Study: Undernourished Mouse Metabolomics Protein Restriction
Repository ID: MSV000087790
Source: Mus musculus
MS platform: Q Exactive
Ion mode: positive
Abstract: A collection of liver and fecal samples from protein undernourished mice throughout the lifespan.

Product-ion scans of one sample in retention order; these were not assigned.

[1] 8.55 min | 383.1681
    55.935 -- 12
    72.937 -- 21
    86.097 -- 20
    90.948 -- 13
    91.055 -- 12
    126.985 -- 19
    132.102 -- 12
    134.989 -- 11
    138.985 -- 20
    144.995 -- 11
    150.984 -- 8
    152.962 -- 8
    165.000 -- 16
    165.971 -- 14
    178.979 -- 10
    192.995 -- 9
    381.154 -- 10
    383.167 -- 100

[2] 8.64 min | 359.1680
    55.935 -- 6
    70.958 -- 6
    72.937 -- 14
    90.948 -- 8
    91.055 -- 9
    134.989 -- 7
    138.984 -- 8
    146.990 -- 15
    165.000 -- 16
    166.980 -- 9
    178.979 -- 9
    184.991 -- 7
    199.005 -- 7
    232.258 -- 6
    257.854 -- 6
    320.832 -- 6
    357.154 -- 7
    359.168 -- 100
